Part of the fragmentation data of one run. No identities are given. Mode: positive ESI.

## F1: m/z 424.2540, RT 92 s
154.1217:15 | 172.1323:100 | 173.1366:10 | 246.1024:6 | 251.1347:6

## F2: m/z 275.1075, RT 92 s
81.0392:80 | 114.0578:100 | 154.1302:86 | 168.0791:54 | 177.0680:50 | 216.1041:46 | 229.1118:64 | 247.0725:64 | 259.0906:72 | 264.1150:74

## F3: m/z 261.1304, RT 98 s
84.0455:4 | 85.0477:2 | 86.0974:17 | 116.0808:3 | 130.0519:5 | 132.1033:17 | 198.1137:8 | 208.0941:6 | 244.1164:11 | 261.1327:100

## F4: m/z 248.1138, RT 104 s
137.0621:13 | 172.1350:33 | 175.0899:13 | 189.0757:10 | 203.0786:16 | 203.1120:13 | 214.0728:10 | 216.0822:10 | 230.0834:10 | 248.1150:100

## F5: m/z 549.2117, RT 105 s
140.1309:5 | 154.1228:9 | 172.1323:45 | 173.1417:6 | 246.0986:11 | 275.1167:8 | 297.0908:100 | 298.0958:16 | 350.1188:5 | 399.2224:6

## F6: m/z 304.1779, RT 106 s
137.0954:4 | 154.1227:21 | 155.1281:8 | 166.1218:16 | 184.1321:5 | 250.1446:23 | 268.1543:16 | 286.1641:61 | 287.1616:10 | 304.1760:100

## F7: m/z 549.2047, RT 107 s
154.1234:9 | 172.1338:48 | 173.1366:10 | 261.1595:6 | 275.1031:11 | 297.0920:100 | 298.1004:16 | 300.0836:6 | 380.1723:7 | 399.2151:11

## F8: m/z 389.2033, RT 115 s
137.0992:3 | 146.0936:6 | 154.1296:4 | 172.1337:14 | 173.1357:4 | 197.1041:4 | 198.1110:3 | 201.0917:3 | 387.1324:3 | 389.2038:100

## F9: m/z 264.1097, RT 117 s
86.0971:22 | 87.0438:16 | 120.0808:21 | 166.0824:18 | 189.0745:22 | 193.1225:13 | 231.0715:22 | 245.1256:15 | 246.0970:22 | 264.1117:100

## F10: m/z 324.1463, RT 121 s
116.1078:36 | 134.1185:45 | 135.0873:11 | 135.1219:13 | 149.0231:50 | 225.1269:22 | 280.1560:13 | 322.1366:30 | 322.1785:26 | 324.1457:100

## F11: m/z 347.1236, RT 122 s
86.0970:23 | 139.0840:11 | 166.1205:10 | 167.0810:100 | 168.0875:16 | 199.1842:20 | 243.2769:9 | 276.1222:12 | 345.2032:17 | 347.1271:59

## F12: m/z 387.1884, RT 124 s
86.0990:3 | 133.0841:3 | 154.1221:3 | 189.1238:3 | 259.1303:6 | 270.1809:3 | 297.1576:15 | 298.1577:4 | 385.1662:4 | 387.1876:100

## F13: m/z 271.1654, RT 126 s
135.1149:7 | 152.0702:3 | 154.0871:4 | 229.9255:3 | 242.0441:4 | 242.1993:3 | 254.0976:4 | 258.0322:4 | 262.1166:4 | 271.1666:100

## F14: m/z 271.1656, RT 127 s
95.0874:5 | 133.0867:4 | 154.0839:6 | 196.1442:4 | 201.0618:4 | 205.0379:4 | 224.0958:6 | 252.0754:4 | 252.1337:6 | 271.1655:100

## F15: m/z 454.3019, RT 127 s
137.0946:9 | 154.1218:17 | 172.1340:100 | 173.1355:10 | 321.1207:9

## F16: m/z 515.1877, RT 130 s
110.0717:24 | 134.0602:8 | 231.1145:13 | 246.0765:7 | 443.2038:8 | 487.1948:15 | 488.1953:11 | 512.1829:8 | 513.2455:8 | 515.1897:100

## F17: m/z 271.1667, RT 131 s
120.0440:5 | 184.0521:10 | 211.0626:7 | 212.0696:4 | 226.0445:4 | 226.0713:7 | 243.0988:4 | 253.0830:63 | 254.0882:14 | 271.1663:100

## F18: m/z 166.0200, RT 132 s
79.0575:5 | 84.9604:16 | 102.9680:6 | 108.0448:4 | 122.0854:5 | 137.0173:18 | 143.9994:8 | 149.0264:6 | 153.0419:5 | 166.0187:100

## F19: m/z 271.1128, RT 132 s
120.0437:6 | 154.0865:4 | 184.0501:15 | 201.0782:5 | 211.0633:19 | 226.0753:9 | 228.0919:7 | 253.0840:100 | 254.0866:18 | 271.1124:89

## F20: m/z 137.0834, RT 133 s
84.0670:4 | 88.0812:3 | 90.9483:3 | 94.0650:6 | 96.0397:3 | 108.0799:5 | 109.0900:9 | 110.0615:3 | 125.9634:5 | 137.0833:100

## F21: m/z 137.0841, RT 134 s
84.0786:9 | 94.0670:8 | 108.0771:8 | 109.0893:19 | 119.0494:7 | 137.0831:100

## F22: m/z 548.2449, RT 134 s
116.0713:5 | 217.0952:8 | 270.1130:5 | 291.1374:6 | 318.1510:6 | 328.1342:6 | 503.2310:6 | 520.2421:7 | 546.2022:6 | 548.2468:100

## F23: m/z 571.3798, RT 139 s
86.0967:18 | 194.1187:8 | 199.1825:7 | 229.1549:9 | 242.1813:4 | 245.1865:100 | 246.1885:21 | 327.2033:24 | 571.3830:10

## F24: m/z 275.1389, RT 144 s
136.0744:7 | 146.1142:7 | 174.0478:8 | 230.1438:7 | 239.1257:7 | 257.0785:7 | 257.1082:10 | 258.1237:9 | 266.1560:6 | 275.1390:100

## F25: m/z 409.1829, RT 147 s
81.0351:1 | 200.1063:1 | 236.0914:1 | 321.7758:1 | 335.1337:1 | 391.1980:1 | 407.1048:1 | 407.1909:19 | 407.2464:1 | 409.1831:100

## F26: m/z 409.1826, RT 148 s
349.1848:8 | 407.1887:71 | 409.1835:100

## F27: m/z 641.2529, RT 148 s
89.0599:18 | 133.0856:22 | 156.0114:12 | 177.1130:12 | 271.0308:12 | 371.2270:100 | 372.2317:19

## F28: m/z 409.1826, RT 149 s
349.1824:12 | 407.1887:100 | 409.1841:24

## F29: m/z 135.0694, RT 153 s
96.0450:19 | 106.0636:14 | 107.0761:39 | 119.0494:38 | 119.1184:26 | 133.0068:22 | 135.0683:100

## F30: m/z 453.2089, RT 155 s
393.2097:13 | 451.2158:100 | 453.2094:88

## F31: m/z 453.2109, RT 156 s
393.2102:13 | 451.2153:100 | 453.2115:22

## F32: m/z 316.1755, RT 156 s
154.1243:34 | 166.1221:36 | 196.1339:100 | 197.1379:19 | 220.1312:15 | 272.1400:10 | 280.1549:12 | 298.1679:13 | 314.1548:10 | 316.1725:61

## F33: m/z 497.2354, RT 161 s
124.0389:2 | 197.1205:1 | 231.0777:1 | 249.1200:3 | 269.1675:2 | 373.0999:1 | 494.2459:1 | 495.1708:1 | 495.2419:13 | 497.2363:100

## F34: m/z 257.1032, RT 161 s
138.0336:14 | 147.0381:28 | 154.1236:26 | 182.0581:41 | 205.0187:20 | 226.0858:11 | 235.0919:13 | 240.1942:27 | 249.0426:12 | 257.1034:100

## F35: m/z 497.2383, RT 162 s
106.0288:3 | 124.0394:6 | 249.1155:2 | 373.1021:6 | 437.2361:3 | 495.2415:45 | 497.2357:100

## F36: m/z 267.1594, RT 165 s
119.0852:15 | 123.0795:14 | 147.1167:19 | 189.1285:21 | 191.1095:17 | 203.1436:22 | 208.1419:15 | 219.1392:18 | 249.1500:17 | 267.1613:100

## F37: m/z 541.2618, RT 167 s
89.0596:1 | 149.0624:1 | 182.0798:1 | 185.1146:1 | 327.1808:1 | 443.1973:1 | 499.2745:1 | 539.1884:1 | 539.2683:10 | 541.2614:100

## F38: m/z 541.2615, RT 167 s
481.2628:4 | 539.2693:44 | 541.2625:100

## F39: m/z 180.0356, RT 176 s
113.0634:3 | 137.0153:14 | 163.1185:2 | 165.0113:60 | 166.0173:6 | 171.0807:3 | 177.1033:2 | 180.0362:100

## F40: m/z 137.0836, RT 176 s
91.0528:4 | 92.0604:3 | 94.0659:4 | 104.0302:5 | 108.0822:8 | 109.0874:10 | 137.0846:100

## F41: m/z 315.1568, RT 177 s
89.0606:4 | 133.0847:3 | 149.0712:6 | 163.0278:3 | 168.0473:7 | 189.0442:5 | 207.0538:6 | 251.0792:7 | 293.1430:6 | 315.1573:100

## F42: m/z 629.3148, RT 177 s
155.0681:1 | 206.0882:1 | 275.0998:1 | 289.1601:1 | 315.1590:1 | 411.2658:1 | 626.3016:1 | 627.1882:1 | 627.3236:14 | 629.3146:100

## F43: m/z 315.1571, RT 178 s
89.0605:10 | 133.0871:5 | 149.0691:3 | 166.0906:3 | 168.0485:4 | 207.0550:3 | 251.0806:6 | 277.0974:6 | 293.1467:6 | 315.1573:100

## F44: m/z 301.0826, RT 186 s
106.0294:54 | 107.0328:5 | 124.0394:100 | 125.0430:11 | 150.0543:6 | 257.1306:6 | 281.1156:6 | 285.1227:12 | 299.1608:13 | 301.0829:24

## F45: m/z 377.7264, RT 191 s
89.0612:75 | 103.0377:30 | 120.0813:28 | 133.0852:100 | 177.1111:62 | 213.1575:19 | 219.1512:21 | 221.1381:52 | 224.1263:23 | 362.2231:61

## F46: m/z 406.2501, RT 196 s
80.0547:14 | 89.0600:93 | 102.0681:17 | 124.0807:17 | 133.0870:100 | 146.0951:10 | 155.0999:29 | 177.1129:47 | 199.1246:8 | 221.1367:19

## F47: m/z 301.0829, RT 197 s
78.0346:5 | 106.0292:39 | 124.0394:100 | 125.0428:8 | 301.0833:41

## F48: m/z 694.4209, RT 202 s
87.0454:30 | 89.0605:17 | 131.0692:10 | 133.0859:14 | 147.1183:6 | 307.1635:7 | 341.1485:9 | 677.4058:19 | 692.2789:7 | 694.4207:100

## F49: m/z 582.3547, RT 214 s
80.0555:11 | 87.0438:23 | 89.0605:84 | 133.0852:100 | 155.0986:29 | 177.1112:50 | 199.1266:28 | 221.1399:35 | 243.1518:14 | 265.1646:11

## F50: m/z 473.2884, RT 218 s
180.1014:9 | 207.1126:33 | 330.1960:22 | 331.1978:9 | 347.1977:9 | 348.2047:100 | 349.2088:17 | 454.2694:14 | 470.2676:14 | 473.2852:42

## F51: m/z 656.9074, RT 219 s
87.0453:9 | 89.0599:84 | 131.0717:13 | 133.0867:100 | 155.1010:12 | 177.1135:50 | 221.1394:32 | 265.1696:13 | 295.6929:10 | 656.9059:21

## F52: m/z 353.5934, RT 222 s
78.0343:5 | 106.0288:50 | 124.0395:100 | 125.0428:7

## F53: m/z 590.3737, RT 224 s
115.0761:19 | 211.1243:9 | 285.1614:15 | 343.1659:100 | 344.1729:86 | 345.1797:36 | 468.2496:12 | 469.2565:10 | 470.2639:13 | 590.3746:16

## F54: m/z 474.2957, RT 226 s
168.1018:4 | 207.1130:15 | 313.1931:13 | 330.1944:7 | 331.2019:35 | 332.2065:8 | 348.2046:26 | 349.2089:13 | 472.2817:36 | 474.2960:100

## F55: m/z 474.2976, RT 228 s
207.1132:15 | 313.1904:16 | 314.1941:5 | 330.1942:6 | 331.2019:37 | 332.2050:7 | 348.2045:32 | 349.2107:11 | 472.2807:45 | 474.2959:100

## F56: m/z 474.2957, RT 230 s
129.0902:3 | 313.1920:10 | 314.1960:3 | 331.2018:26 | 332.2047:7 | 347.1598:4 | 349.2113:3 | 456.2885:3 | 472.2465:12 | 474.2964:100

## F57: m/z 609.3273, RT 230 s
180.1022:60 | 181.1027:8 | 303.1691:38 | 315.1326:8 | 317.1494:100 | 318.1523:14 | 319.1660:18 | 482.2275:9 | 607.3187:12 | 609.3275:19

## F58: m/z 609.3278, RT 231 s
180.1027:100 | 181.1062:11 | 303.1701:60 | 304.1756:11 | 317.1492:91 | 318.1516:10 | 319.1655:45 | 347.1569:10 | 607.3274:40 | 609.3301:40

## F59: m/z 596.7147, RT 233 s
89.0609:85 | 102.0670:13 | 133.0849:100 | 155.0994:13 | 177.1140:40 | 210.1164:12 | 221.1379:43 | 585.3679:18 | 590.7185:14 | 591.3710:15

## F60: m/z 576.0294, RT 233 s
80.0551:19 | 89.0585:74 | 133.0855:100 | 146.0958:20 | 155.0983:27 | 177.1101:41 | 199.1243:27 | 221.1388:22 | 265.1638:22 | 573.2377:24

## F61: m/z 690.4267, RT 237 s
89.0589:17 | 125.0970:17 | 131.0836:19 | 133.0874:22 | 215.1297:99 | 241.1472:16 | 259.1521:20 | 303.1787:31 | 673.4044:19 | 690.4229:100

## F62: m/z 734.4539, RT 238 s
89.0595:21 | 133.0868:11 | 177.1064:9 | 180.1017:10 | 215.1285:100 | 216.1329:11 | 259.1585:16 | 303.1830:19 | 717.4281:8 | 734.4484:77

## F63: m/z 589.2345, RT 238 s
299.1787:42 | 300.1803:21 | 308.0731:24 | 310.1250:23 | 324.1403:48 | 452.1883:17 | 454.2031:38 | 455.2310:32 | 456.2269:22 | 589.2338:100

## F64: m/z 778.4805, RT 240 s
87.0435:11 | 129.0677:8 | 133.0853:20 | 215.1267:100 | 216.1354:19 | 259.1518:23 | 303.1791:21 | 593.3298:10 | 761.4496:10 | 778.4744:73

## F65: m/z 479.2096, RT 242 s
182.0980:16 | 184.0744:11 | 211.1126:12 | 224.0849:11 | 238.1242:46 | 239.1263:16 | 250.1038:32 | 268.1327:63 | 440.2261:15 | 479.2116:100

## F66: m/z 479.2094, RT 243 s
182.0958:32 | 212.1091:24 | 238.1233:100 | 239.1253:40 | 250.1021:78 | 268.1332:80 | 276.1187:28 | 292.1534:28 | 440.2241:47 | 479.2102:75

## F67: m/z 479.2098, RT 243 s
182.0933:27 | 210.0892:15 | 212.1073:20 | 238.1229:81 | 250.1029:57 | 268.1329:70 | 276.1182:23 | 422.2119:15 | 440.2206:22 | 479.2100:100

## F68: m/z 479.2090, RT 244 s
180.0988:17 | 211.1145:16 | 212.1086:25 | 238.1249:65 | 239.1273:30 | 250.1026:23 | 268.1331:88 | 269.1372:17 | 276.1171:14 | 479.2099:100

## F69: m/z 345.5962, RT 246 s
106.0280:50 | 107.0371:9 | 124.0389:100 | 125.0444:17 | 149.0920:10 | 165.0694:39 | 166.0765:43 | 201.0475:85 | 203.0433:19 | 271.1502:19

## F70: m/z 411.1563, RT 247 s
123.0465:18 | 188.0703:21 | 331.6679:23 | 337.1174:81 | 338.1265:27 | 348.1366:19 | 351.1297:85 | 361.2459:17 | 379.1301:57 | 411.1564:100

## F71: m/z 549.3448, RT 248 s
227.1544:9 | 271.1469:10 | 299.1756:100 | 300.1821:85 | 301.1870:37 | 424.2596:21 | 425.2701:10 | 426.2783:15 | 547.3278:43 | 549.3459:85

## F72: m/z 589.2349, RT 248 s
266.0976:13 | 306.1288:22 | 308.1450:11 | 332.1478:4 | 418.1792:4 | 436.1920:5 | 454.2024:27 | 455.2056:9 | 480.1819:7 | 589.2347:100

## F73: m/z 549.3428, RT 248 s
164.0692:5 | 225.1406:7 | 299.1762:100 | 300.1826:90 | 301.1857:19 | 424.2595:17 | 425.2647:13 | 426.2788:11 | 547.3297:17 | 549.3438:83

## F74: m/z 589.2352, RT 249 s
106.0292:31 | 124.0399:31 | 306.1305:56 | 308.1457:25 | 406.1017:38 | 454.2006:32 | 455.2073:17 | 573.2379:50 | 574.2411:18 | 589.2348:100

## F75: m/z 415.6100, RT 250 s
78.0356:22 | 106.0302:67 | 124.0374:95 | 125.0436:13 | 174.1210:14 | 175.1479:16 | 181.1010:14 | 381.2323:13 | 406.1031:100 | 407.0991:35

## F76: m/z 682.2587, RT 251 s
78.0340:5 | 106.0287:27 | 124.0390:28 | 191.1799:5 | 406.1049:100 | 407.1096:17 | 455.3534:4

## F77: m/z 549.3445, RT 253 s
225.1391:9 | 299.1766:90 | 300.1828:88 | 301.1883:29 | 406.1017:11 | 424.2600:11 | 425.2651:14 | 426.2729:16 | 547.3306:26 | 549.3441:100

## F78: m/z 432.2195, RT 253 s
119.0850:6 | 131.0877:11 | 133.0994:10 | 175.1131:35 | 183.1034:6 | 235.1336:100 | 236.1353:20 | 295.1547:81 | 296.1564:14 | 414.3371:16

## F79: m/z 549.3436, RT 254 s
225.1406:9 | 271.1414:4 | 299.1754:89 | 300.1824:100 | 301.1879:23 | 424.2587:12 | 425.2652:15 | 426.2766:10 | 547.3265:18 | 549.3441:75

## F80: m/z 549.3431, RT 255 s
225.1365:10 | 299.1746:96 | 300.1830:98 | 301.1880:22 | 424.2612:17 | 425.2628:11 | 426.2729:11 | 427.2795:8 | 547.3278:24 | 549.3430:100

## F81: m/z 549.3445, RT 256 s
164.0702:7 | 225.1392:9 | 299.1763:100 | 300.1835:85 | 301.1885:27 | 424.2609:13 | 425.2664:9 | 426.2749:11 | 547.3242:20 | 549.3446:79

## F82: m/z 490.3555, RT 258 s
159.1194:18 | 161.1318:25 | 189.1623:19 | 207.1738:17 | 273.2245:27 | 383.2955:26 | 412.3167:29 | 430.3333:85 | 431.3309:39 | 490.3523:100

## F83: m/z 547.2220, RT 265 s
238.1008:30 | 250.1006:20 | 292.1444:14 | 378.1079:16 | 392.1602:22 | 395.1215:21 | 410.1788:52 | 412.2291:100 | 413.2335:46 | 438.2123:16

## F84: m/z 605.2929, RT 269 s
166.0864:27 | 229.1351:24 | 250.1015:39 | 271.1450:18 | 273.1234:21 | 289.1546:100 | 291.1705:19 | 293.1898:16 | 440.2249:55 | 466.2034:32

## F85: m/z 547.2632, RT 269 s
121.1012:12 | 250.1030:35 | 280.1473:12 | 306.1279:15 | 334.1643:31 | 394.2233:15 | 412.2307:100 | 413.2298:21 | 545.2546:14 | 547.2596:62

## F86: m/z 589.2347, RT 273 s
266.0960:31 | 294.1259:13 | 306.1294:34 | 308.1433:23 | 454.2027:64 | 455.2110:17 | 480.1861:24 | 573.2399:46 | 574.2380:16 | 589.2330:100

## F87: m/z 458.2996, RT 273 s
149.0957:12 | 157.1205:5 | 171.1154:6 | 180.1022:100 | 181.1100:8 | 252.1400:14 | 305.1870:42 | 306.1910:9 | 407.2860:7 | 440.2923:5

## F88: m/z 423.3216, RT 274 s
131.1164:28 | 157.0992:36 | 257.1904:51 | 385.3040:19 | 386.3152:21 | 387.2979:26 | 388.3065:13 | 405.3143:100 | 406.3097:27 | 423.3182:87

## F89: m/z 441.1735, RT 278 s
196.1117:33 | 197.1165:4 | 203.1797:4 | 224.1052:9 | 252.1381:100 | 253.1417:29 | 389.2646:6 | 407.2750:6 | 441.1789:6

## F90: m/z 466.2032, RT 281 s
196.1124:32 | 197.1169:8 | 224.1082:6 | 252.1391:100 | 253.1435:21 | 254.1444:4 | 306.1292:5 | 463.2138:21 | 464.2177:19 | 466.2079:24

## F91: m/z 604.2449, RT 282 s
264.0825:5 | 276.0826:5 | 278.0980:5 | 306.1305:10 | 308.1429:4 | 318.1315:5 | 362.1568:8 | 438.2169:6 | 466.2030:100 | 467.2078:37

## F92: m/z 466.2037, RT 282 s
117.0703:6 | 196.1121:46 | 252.1395:100 | 253.1414:27 | 306.1292:4 | 463.2178:15 | 464.2174:15 | 466.2086:25

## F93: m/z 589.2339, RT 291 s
250.1019:34 | 251.1100:26 | 252.0846:28 | 292.1503:24 | 293.1561:29 | 382.1451:100 | 383.1516:32 | 456.2182:37 | 482.1977:19 | 589.2368:49

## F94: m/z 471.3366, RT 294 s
171.1383:100 | 172.1419:11 | 453.3072:19 | 454.3097:5 | 471.3353:4

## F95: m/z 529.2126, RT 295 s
250.1032:13 | 290.1305:10 | 292.1497:9 | 293.0933:10 | 394.1797:44 | 394.2182:23 | 395.1880:13 | 410.1737:21 | 420.1612:14 | 529.2125:100

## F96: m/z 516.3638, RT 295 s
89.0603:5 | 133.0864:4 | 171.1383:100 | 172.1421:11 | 497.3320:16 | 498.3349:4 | 514.3586:19

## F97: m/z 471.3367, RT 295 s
171.1383:100 | 172.1423:11 | 453.3058:16 | 454.3102:5

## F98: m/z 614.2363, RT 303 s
171.1407:22 | 423.1163:15 | 435.1450:15 | 462.1341:71 | 463.1296:19 | 478.1984:26 | 570.1765:70 | 571.1798:40 | 572.1857:21 | 614.2353:100

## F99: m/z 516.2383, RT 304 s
237.0959:9 | 238.1026:25 | 250.1033:11 | 320.1453:17 | 338.1556:52 | 339.1587:13 | 380.2022:100 | 381.2059:25 | 406.1818:38 | 516.2372:36

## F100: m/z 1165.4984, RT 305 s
250.1031:10 | 440.2233:72 | 441.2279:22 | 466.2031:35 | 467.2070:10 | 573.2396:11 | 575.2551:100 | 576.2583:37 | 577.2620:9 | 597.2397:8

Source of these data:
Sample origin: Homo sapiens
Mass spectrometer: maXis impact HD
Method: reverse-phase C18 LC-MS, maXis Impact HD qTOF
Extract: 90% ethanol-water
Material: stool (fecal swab)
Project: American Gut Phase 1 - Metabolomics
Accession: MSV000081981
